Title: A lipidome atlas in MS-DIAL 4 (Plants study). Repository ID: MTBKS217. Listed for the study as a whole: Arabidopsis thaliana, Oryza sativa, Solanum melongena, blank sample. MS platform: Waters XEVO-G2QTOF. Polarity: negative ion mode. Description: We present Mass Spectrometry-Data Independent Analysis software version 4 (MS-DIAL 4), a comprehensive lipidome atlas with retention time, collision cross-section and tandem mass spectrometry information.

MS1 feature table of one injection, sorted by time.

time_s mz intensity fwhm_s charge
190 835.5273 2.0e3 4 -
192 619.4223 2.5e4 4 1
192 609.3934 4.0e3 4 1
195 786.5288 1.1e3 4 -
195 905.4746 1.0e3 4 -
195 818.5557 9.9e2 5 1
195 195.8126 8.1e2 4 -
195 834.5522 7.3e3 5 1
196 837.4842 1.1e5 4 1
196 935.4545 1.9e3 4 -
196 176.8449 1.1e3 6 -
196 938.4245 8.7e2 4 -
197 763.4640 2.8e3 5 1
197 853.4897 2.1e3 3 1
198 953.5480 6.7e4 4 1
198 1067.5249 4.6e3 5 1
198 607.4233 4.5e3 4 -
198 970.5378 4.4e3 4 1
198 943.5194 3.3e3 4 1
198 967.5617 2.5e3 4 1
198 907.5413 1.1e3 6 1
199 787.4704 3.0e3 8 1
199 1005.5128 2.2e3 6 -
199 1021.5313 1.4e3 4 -
199 991.5751 1.2e3 4 1
200 619.4220 1.4e4 4 1
200 665.4193 8.4e2 4 1
201 787.4623 2.8e3 4 1
201 609.3933 2.4e3 4 -
202 736.4930 5.3e3 3 1
202 872.5680 8.1e2 4 -
202 813.4847 5.8e3 4 1
202 803.4781 1.8e3 5 1
202 197.8074 8.3e2 5 -
203 283.2650 4.2e3 4 -
203 765.4717 3.3e3 3 -
203 824.5444 2.6e3 3 1
203 176.8430 1.4e3 25 -
203 829.4910 1.1e3 2 -
203 180.8407 8.6e2 23 -
204 1143.6306 2.3e3 3 1
204 739.4600 2.1e3 2 1
204 848.5659 8.7e2 4 -
204 777.4772 3.6e3 3 1
205 967.5625 5.5e3 4 1
205 801.4819 3.3e3 4 -
205 611.4076 2.7e3 6 1
205 638.4309 1.2e3 4 -
206 839.4980 6.5e4 5 1
206 621.4373 2.8e4 5 1
206 937.4694 1.4e3 5 -
207 855.5042 7.2e3 5 -
207 857.5082 1.0e3 6 -
207 997.5584 9.0e2 8 1
209 955.5633 3.6e4 4 1
209 765.4768 9.3e3 5 1
209 789.4831 3.8e3 6 1
209 972.5531 1.5e3 7 -
209 969.5731 1.2e3 8 1
211 738.5092 1.4e4 4 1
211 781.4679 4.5e3 6 -
211 796.5141 2.9e3 6 -
211 705.4470 1.7e3 6 -
211 971.5400 9.4e2 7 -
211 800.5417 8.6e2 7 -
213 791.4951 4.2e5 6 1
213 805.5095 1.2e4 6 -
213 808.4872 7.4e3 9 -
213 906.4736 4.7e3 6 -
213 783.4651 1.2e3 4 1
215 981.5794 2.2e5 8 1
215 815.4995 1.3e5 6 1
215 995.5952 8.5e3 8 1
215 1489.9750 7.1e3 10 -
215 935.5732 3.2e3 6 -
217 741.4716 7.4e4 6 1
217 831.5055 1.0e4 8 1
217 822.5292 7.0e3 6 1
217 844.5201 1.3e3 10 -
219 829.5145 6.1e3 9 1
221 743.4881 9.4e4 9 1
221 843.4124 4.4e3 7 1
222 707.4671 7.6e3 5 1
224 817.5154 1.1e5 7 1
224 793.5121 6.4e4 5 1
224 983.5950 2.9e4 5 1
224 681.4512 1.8e3 9 1
224 769.4952 1.4e3 17 -
226 824.5467 4.1e4 6 1
226 1580.0136 1.3e3 15 -
228 1519.0206 5.9e3 15 -
228 857.5543 2.1e3 10 -
228 811.5008 1.6e3 10 -
230 819.5275 8.1e5 6 -
230 821.5347 1.3e5 6 1
230 758.5442 8.4e4 6 -
230 1520.0262 1.1e4 8 -
230 836.5204 6.1e3 8 1
230 809.5024 2.6e3 10 -
230 1512.0192 2.1e3 10 -
230 772.5517 1.8e3 14 -
230 859.5367 1.7e3 8 1
232 746.5069 2.9e4 12 1
232 709.4812 9.4e3 6 -
232 1493.0085 5.3e3 15 1
232 683.4670 3.8e3 8 1
234 959.5938 1.2e5 8 -
234 719.4860 4.4e4 6 1
234 973.6098 3.7e3 6 -
236 800.5444 5.6e4 6 1
236 795.5253 2.4e4 8 1
236 986.6113 6.6e3 6 -
236 771.5160 1.2e3 14 -
236 808.5339 9.2e2 12 -
238 826.5599 9.9e4 10 1
238 829.5698 3.0e3 6 -
238 759.5212 1.6e3 8 -
240 721.5024 5.9e4 6 1
240 712.4925 2.5e4 6 -
240 1444.0042 3.5e3 6 -
240 1503.0494 1.5e3 12 -
240 840.5721 1.3e3 16 -
240 1446.0116 1.1e3 8 -
242 821.5411 9.5e4 8 -
242 685.4824 1.5e4 8 1
242 1498.0431 6.7e3 6 -
242 935.5161 3.3e3 12 -
242 811.5140 3.2e3 14 1
242 835.5448 2.8e3 13 -
244 738.5075 5.6e4 8 1
244 747.5187 2.7e4 8 1
244 846.5475 5.7e3 6 1
244 861.5505 4.0e3 6 1
244 1525.0615 2.2e3 10 -
244 1496.0467 1.2e3 8 1
246 961.6094 5.4e4 5 1
246 975.6255 2.0e3 8 -
246 999.6262 1.3e3 6 -
247 814.5633 1.2e3 10 -
248 802.5613 1.4e5 6 1
248 1560.1236 6.7e3 4 1
248 711.5027 1.3e3 11 -
249 786.5707 9.9e2 4 -
250 773.5325 2.7e3 8 1
250 835.5642 1.3e3 9 -
252 797.5433 3.3e4 5 1
252 821.5490 5.3e3 7 1
252 787.5173 1.7e3 7 -
252 1555.1022 1.0e3 4 -
253 714.5097 8.8e4 7 1
253 828.5770 2.8e4 12 1
253 1467.0543 3.7e3 6 -
253 1430.0252 3.2e3 5 -
253 717.5206 2.5e3 6 -
253 1498.0943 2.1e3 5 1
253 1469.0634 1.4e3 5 -
255 823.5599 3.8e4 7 1
255 987.6302 1.4e4 7 1
255 840.5509 3.7e3 6 1
255 748.5272 2.4e3 9 -
255 1495.0810 2.2e3 7 -
255 815.5319 1.7e3 7 -
257 687.4975 2.4e3 6 1
257 847.5664 1.2e3 9 -
259 740.5232 1.4e4 11 1
259 816.5717 4.9e3 7 1
259 778.5595 2.0e3 6 1
259 855.5922 1.3e3 7 -
259 811.5536 1.0e3 10 -
261 749.5349 2.2e4 5 1
261 963.6257 1.2e4 5 1
261 849.5775 2.8e3 4 1
261 728.5263 2.4e3 8 1
261 178.8417 2.1e3 6 -
261 812.5528 1.6e3 12 -
261 842.5939 1.5e3 17 1
262 1001.6391 1.5e3 8 1
262 158.9750 1.3e3 19 -
262 176.8436 1.3e3 25 -
262 827.5453 1.1e3 5 -
264 837.5734 4.9e3 8 1
264 713.5131 4.4e3 6 -
264 766.5413 2.7e3 6 1
264 804.5763 4.7e4 6 1
264 1564.1530 2.1e3 5 1
266 1561.1395 8.9e2 6 -
266 799.5587 4.2e4 4 1
266 816.5506 2.9e3 3 -
267 913.5356 4.4e3 4 1
269 1065.4897 9.3e3 7 1
269 989.6411 8.6e3 7 1
269 716.5256 2.7e3 8 -
271 951.5123 5.4e5 7 1
271 965.5276 1.3e4 7 1
271 825.5742 9.9e3 11 -
271 968.5095 6.3e3 8 1
271 951.7608 4.7e3 6 -
271 989.5409 2.3e3 7 -
271 942.4852 1.6e3 7 -
271 827.5776 1.4e3 11 -
271 995.5055 8.7e2 8 -
271 983.5032 8.4e2 7 -
273 990.5393 3.6e3 9 -
273 180.8392 1.0e3 18 -
274 830.5923 4.3e4 7 1
275 820.5666 1.1e3 7 1
275 844.6106 1.0e3 6 -
276 826.5760 4.4e3 13 -
276 1528.1290 1.6e3 4 1
276 851.5894 1.6e3 9 -
276 818.5879 1.4e3 9 1
277 1486.0825 2.1e3 5 1
277 1011.5346 1.0e3 5 -
278 742.5406 4.1e4 5 1
278 814.5624 3.9e3 15 1
279 1015.6608 1.4e3 7 1
279 852.5892 9.2e2 8 -
280 965.6401 2.4e3 6 1
280 846.6149 8.9e2 6 -
281 768.5566 6.3e3 5 -
281 934.5081 1.3e3 5 -
282 844.6068 2.2e3 7 1
282 839.5942 1.1e3 9 -
282 933.5036 1.1e3 5 -
282 367.3587 1.1e3 4 -
283 801.5745 1.7e4 4 1
283 818.5679 3.4e3 4 1
283 915.5526 2.7e3 4 1
283 581.5276 1.7e3 4 1
283 791.5476 3.1e3 6 1
284 840.5862 1.2e3 10 -
285 856.6087 3.0e3 15 1
285 991.6564 2.9e3 5 1
286 951.5153 2.7e4 4 1
286 1066.4971 3.1e3 4 1
286 968.5063 2.2e3 6 1
286 990.5438 1.4e3 4 -
286 941.4962 1.1e3 4 -
286 784.5435 1.5e3 4 1
286 941.4798 1.2e3 4 1
286 670.5612 1.0e3 4 1
286 660.5348 8.5e2 6 -
287 774.6100 9.6e2 6 -
287 840.5753 8.7e2 8 -
288 775.6127 1.1e3 5 -
288 774.6000 1.0e3 4 -
288 176.8424 9.9e2 9 -
288 768.5556 8.1e3 5 1
288 741.5510 1.2e3 4 -
291 832.6091 1.4e4 8 1
291 817.5640 1.8e3 9 -
291 822.5827 9.3e2 10 -
292 860.6477 2.3e4 5 1
292 827.5913 1.4e4 6 1
292 850.6186 6.3e3 7 1
292 877.6382 3.3e3 7 1
292 974.6245 2.9e3 5 -
292 815.6512 1.4e3 4 1
292 941.5657 1.4e3 8 1
292 912.6149 1.3e3 6 -
292 845.5928 1.2e3 8 -
292 874.6664 8.4e2 6 -
292 976.6193 8.2e2 4 -
293 109.0404 1.7e3 38 1
294 1017.6756 2.1e3 5 1
294 853.6111 1.6e3 8 1
295 744.5549 2.3e3 6 1
295 830.5887 1.3e3 7 -
297 158.9753 2.5e3 36 -
298 935.5190 1.0e4 4 1
298 1050.4985 1.1e3 3 1
298 450.3494 1.0e3 5 -
299 844.6437 2.3e3 3 1
299 997.5187 2.0e3 18 -
299 846.6300 8.3e2 8 -
300 858.6231 7.5e3 6 1
300 684.5826 1.0e3 5 -
300 875.6566 1.0e3 5 -
300 799.5607 9.0e2 4 1
301 874.6713 1.5e3 6 -
301 798.5644 1.0e3 7 -
301 674.5536 8.2e2 5 1
302 843.6253 3.4e3 6 -
302 998.5210 1.4e3 15 -
302 956.6090 1.1e3 4 1
303 844.6109 9.4e2 6 -
304 770.5720 2.5e4 6 1
304 838.5591 1.1e3 6 1
304 1542.1539 1.1e3 4 1
305 865.6400 1.3e3 4 -
305 870.5015 9.8e2 5 -
306 874.6639 4.4e3 5 1
306 842.5950 2.9e3 8 -
306 866.6334 1.7e3 5 1
306 988.6536 8.6e2 4 -
306 989.6450 8.4e2 4 -
306 953.5314 2.7e3 6 -
306 891.6549 1.4e3 4 1
306 627.4774 1.1e3 5 1
307 864.6375 3.0e3 4 -
307 637.5073 9.9e2 4 -
308 999.5224 9.3e2 2 -
309 100.9331 2.9e3 23 -
309 856.6506 2.1e3 4 -
309 846.6157 1.9e3 5 1
309 829.6048 3.8e3 5 1
309 848.6268 9.4e2 4 -
310 819.5774 1.4e3 5 1
310 969.5251 6.8e3 9 1
311 857.6575 8.5e2 5 -
311 883.5424 1.8e3 4 1
312 176.8439 1.4e3 11 -
312 609.5574 1.1e3 4 1
312 812.5702 4.3e3 3 1
312 688.5698 2.2e3 3 1
312 1084.5036 1.0e3 5 -
312 180.8395 9.5e2 29 -
313 698.5969 7.3e3 6 1
313 1006.5388 1.0e3 12 1
313 1055.5164 8.6e2 10 -
315 955.5348 3.4e3 12 1
315 1037.4626 1.1e3 8 -
315 652.5963 1.1e3 6 -
316 937.5359 8.5e5 7 1
316 951.5520 2.3e4 7 1
316 937.7828 9.2e3 4 -
316 981.5300 2.8e3 9 1
316 927.5072 2.6e3 11 1
316 989.5043 1.6e3 12 -
316 1081.4128 1.2e3 7 1
316 936.5158 8.0e2 10 -
317 937.8764 5.8e3 9 -
319 1079.4078 8.7e2 9 1
320 888.6815 9.8e3 6 1
320 1051.5137 9.4e3 12 1
320 976.5601 2.4e3 12 1
320 1005.5345 1.6e3 12 -
320 988.5665 1.3e3 11 -
320 991.5288 8.9e2 5 -
322 878.6501 2.0e3 6 -
322 1002.6580 2.0e3 5 1
322 905.6722 1.7e3 5 -
323 1046.7056 9.3e2 5 -
324 880.6434 2.1e3 7 1
324 158.9756 3.1e3 23 -
324 997.5580 2.5e3 8 1
325 700.6093 2.9e3 4 -
325 814.5886 2.5e3 4 1
325 671.4711 9.8e2 11 -
326 690.5814 1.8e3 4 -
326 717.5994 1.6e3 4 1
326 701.6157 1.6e3 5 -
326 842.5905 1.2e3 6 -
327 986.6697 8.4e2 5 1
328 672.5731 1.0e3 6 1
328 682.6015 5.4e3 4 1
328 860.6398 3.4e3 6 1
329 870.6673 1.2e4 6 1
329 712.6105 1.0e4 5 1
329 826.5890 5.5e3 5 1
329 702.5851 3.6e3 6 1
329 729.6026 3.5e3 6 1
329 796.5789 3.0e3 4 -
329 699.5951 1.7e3 6 -
329 984.6475 1.5e3 6 -
329 666.6077 1.2e3 5 1
329 750.6309 1.0e3 3 1
330 886.6582 4.6e3 7 1
330 811.6221 2.4e3 5 -
330 974.7249 1.2e3 5 -
330 810.6008 1.0e3 4 -
331 1000.7376 2.2e3 7 1
332 616.5373 9.7e2 2 1
333 798.6042 1.8e4 5 1
333 902.6972 3.4e3 7 1
333 892.6665 2.0e3 7 1
334 919.6897 1.0e3 5 1
335 976.5624 1.4e3 5 1
335 952.5483 1.2e3 4 -
335 879.6343 1.1e3 5 1
335 951.5468 9.2e2 5 -
336 937.5365 4.1e4 5 1
336 1051.5160 3.7e3 6 1
336 954.5273 2.4e3 6 1
336 927.5074 1.9e3 6 1
336 975.5597 1.4e3 6 -
336 989.5109 1.2e3 6 -
336 1005.5314 1.1e3 6 1
337 975.5664 1.0e3 6 -
339 884.6818 2.4e3 7 1
339 874.6548 1.2e3 6 1
340 180.8402 9.1e2 22 -
340 684.6196 1.5e3 4 -
340 714.6251 1.2e3 4 1
340 828.6101 9.2e2 4 1
341 855.6393 3.0e3 6 1
341 873.6283 8.4e2 7 -
342 881.6513 1.1e4 7 1
342 843.6233 2.1e3 9 -
342 871.6241 1.8e3 8 -
